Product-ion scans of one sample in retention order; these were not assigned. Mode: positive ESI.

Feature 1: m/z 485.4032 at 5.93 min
over 30% at m/z 365.143	411.229	419.175	424.180	474.300	474.803	482.278	482.780	482.809	483.315.
10 to 30% at m/z 121.063	177.110	199.121	276.149	311.703	383.149	411.729	475.300.

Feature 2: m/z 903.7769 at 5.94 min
over 30% at m/z 87.111	147.082	199.091	222.139	273.222	372.170	379.155	485.811	730.350	782.990	795.872	801.563	808.615	817.480	834.475	864.272	894.836	900.189.

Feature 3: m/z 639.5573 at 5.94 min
over 30% at m/z 553.298	637.388.
10 to 30% at m/z 118.001	121.066	125.057	197.144	229.098	259.111	310.911	396.772	438.754	441.070	441.250	479.241	507.200	569.105	587.319	631.104.

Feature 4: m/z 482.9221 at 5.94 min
over 30% at m/z 124.089	133.089	165.091	204.109	233.079	247.202	291.228	333.214	337.664	357.089	371.159	407.194	411.225	411.724	419.210	460.261	474.297	481.386.

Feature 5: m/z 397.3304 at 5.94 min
over 30% at m/z 121.067	129.994	133.082	135.935	146.051	165.088	172.130	177.121	239.231	257.126	322.152	338.066	352.012	363.199	367.211	394.729	395.221	395.734.

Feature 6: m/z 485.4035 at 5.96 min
over 30% at m/z 165.087	203.106	254.144	287.155	365.144	383.155	401.164	411.227	411.720	412.221	420.168	424.180	442.192	474.292	474.808	482.281	482.807	483.282.

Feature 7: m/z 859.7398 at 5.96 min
over 30% at m/z 182.092	273.212	371.172	423.274	439.146	513.273	589.331	617.327	653.063	683.442	697.513	700.802	722.064	767.525	780.908	837.985	855.579	856.595.

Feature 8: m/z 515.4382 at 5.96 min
over 30% at m/z 485.292	485.783	486.287	493.272	493.769	494.278	505.261.
10 to 30% at m/z 234.076	234.149	264.935	277.093	358.670	365.269	451.141	456.499	458.103	468.283	475.225.

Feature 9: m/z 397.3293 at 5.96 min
over 30% at m/z 119.084	133.087	174.060	177.114	199.123	220.130	252.096	271.167	276.068	301.181	323.177	334.159	338.915	345.057	378.241	394.233	394.732	395.313.

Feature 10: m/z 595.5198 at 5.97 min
over 30% at m/z 593.361.
10 to 30% at m/z 171.061	199.093	200.105	215.093	228.123	243.129	250.068	271.190	288.154	304.204	331.167	336.086	342.231	479.137	485.289	573.812	579.364.

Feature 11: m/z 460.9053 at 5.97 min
over 30% at m/z 177.110	199.130	254.779	287.143	291.234	367.219	372.212	389.212	389.718	390.218	407.208	447.256	452.281	452.781	459.325.
10 to 30% at m/z 147.080	262.134	271.145.

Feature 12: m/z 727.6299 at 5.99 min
over 30% at m/z 133.988	139.106	259.117	273.153	311.167	375.192	436.132	469.274	520.830	555.935	564.720	617.743	641.357	655.364	656.781	709.429	724.525	724.714.

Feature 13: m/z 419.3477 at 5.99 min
over 30% at m/z 146.092	155.102	165.090	177.111	198.120	229.116	293.001	368.138	414.725	416.245	416.744	417.224	417.744.
10 to 30% at m/z 133.089	148.083	270.120	356.984	419.353.

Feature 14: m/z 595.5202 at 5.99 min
over 30% at m/z 113.056	145.093	156.065	199.093	245.143	246.111	331.173	371.159	401.978	419.272	431.250	444.785	451.094	491.508	500.264	515.114	525.404	593.358.

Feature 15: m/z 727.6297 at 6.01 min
over 30% at m/z 727.461.
up to 10% at m/z 727.227.

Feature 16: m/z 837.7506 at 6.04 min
over 30% at m/z 771.487	772.491.
10 to 30% at m/z 175.093	218.007	236.136	247.205	275.187	291.233	309.186	773.500	833.509	834.497.
up to 10% at m/z 195.060	245.015	323.171	498.970	499.700	683.480.

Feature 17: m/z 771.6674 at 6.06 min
over 30% at m/z 767.536.

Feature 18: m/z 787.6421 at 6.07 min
over 30% at m/z 165.125	189.955	207.133	275.206	289.751	335.123	335.247	347.142	350.904	353.211	421.247	476.010	505.132	679.111	701.403	734.778	741.449	743.416.

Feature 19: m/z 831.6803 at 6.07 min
over 30% at m/z 195.828	226.958	247.204	291.228	292.899	349.243	363.082	372.166	434.285	522.307	589.728	596.348	659.369	760.810	787.460	787.664	801.907	828.522.

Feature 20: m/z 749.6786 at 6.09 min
over 30% at m/z 121.062	131.069	133.084	147.080	175.092	177.110	211.130	221.138	247.204	265.164	291.228	309.191	335.125	335.258	485.289	623.363	683.433	684.441.

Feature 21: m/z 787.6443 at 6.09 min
over 30% at m/z 123.076	133.091	141.096	177.118	191.097	291.236	323.234	364.087	379.286	394.235	403.224	421.225	507.357	706.386	743.437	746.197	769.434	783.374.

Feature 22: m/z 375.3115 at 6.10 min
over 30% at m/z 372.217	372.719	373.160	373.219.
10 to 30% at m/z 145.015	159.070	165.093	167.092	167.156	183.084	186.087	195.029	207.059	227.111	289.991	301.143	312.921	349.701.

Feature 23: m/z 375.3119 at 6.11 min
over 30% at m/z 372.214	372.715	373.219.
10 to 30% at m/z 73.899	121.064	160.050	209.039	234.076	251.081	271.157	300.329	307.210	335.076	335.163	336.658	348.069	350.698	373.706.

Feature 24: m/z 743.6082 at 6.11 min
over 30% at m/z 161.094	165.089	175.096	177.113	265.162	289.083	335.125	357.151	380.170	392.175	394.231	514.260	516.845	589.809	655.256	683.447	699.414	741.455.

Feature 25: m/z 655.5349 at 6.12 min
over 30% at m/z 136.930	187.927	245.180	291.229	321.120	343.154	361.963	366.868	373.034	463.772	568.228	575.371	611.300	611.350	612.353	615.874	652.407	653.820.

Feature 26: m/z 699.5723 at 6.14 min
over 30% at m/z 309.197	361.188	371.157	383.245	394.243	419.192	420.144	428.057	455.143	468.696	519.227	583.793	625.621	628.132	655.363	657.385	688.408	696.420.

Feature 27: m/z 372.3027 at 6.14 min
over 30% at m/z 133.064	153.069	188.927	218.112	227.109	233.067	241.143	253.881	263.104	274.180	277.094	294.122	310.139	321.124	329.193	341.881	347.991	350.205.

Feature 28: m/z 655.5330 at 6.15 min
over 30% at m/z 100.039	133.081	211.150	231.099	247.203	290.214	333.264	350.200	350.700	365.972	371.931	394.227	536.131	611.338	612.355	625.054	651.614	652.413.

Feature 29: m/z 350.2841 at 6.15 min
over 30% at m/z 125.051	145.050	161.061	167.082	174.070	183.073	205.059	207.107	214.915	218.097	227.108	233.069	243.124	259.085	275.199	282.085	321.121	328.183.

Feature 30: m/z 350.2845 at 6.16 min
over 30% at m/z 116.029	139.043	141.061	152.059	174.067	175.065	177.071	196.083	218.100	227.102	233.067	240.109	251.080	257.128	262.153	277.096	328.193	328.686.

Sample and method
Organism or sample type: Cyanobacteria
Instrument: maXis
Preparation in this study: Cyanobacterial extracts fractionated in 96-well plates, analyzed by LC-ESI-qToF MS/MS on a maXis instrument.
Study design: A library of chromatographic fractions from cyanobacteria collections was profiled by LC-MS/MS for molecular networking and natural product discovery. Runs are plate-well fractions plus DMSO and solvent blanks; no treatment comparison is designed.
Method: LC-ESI-qToF MS/MS, maXis
Data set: Cyanobacteria
MassIVE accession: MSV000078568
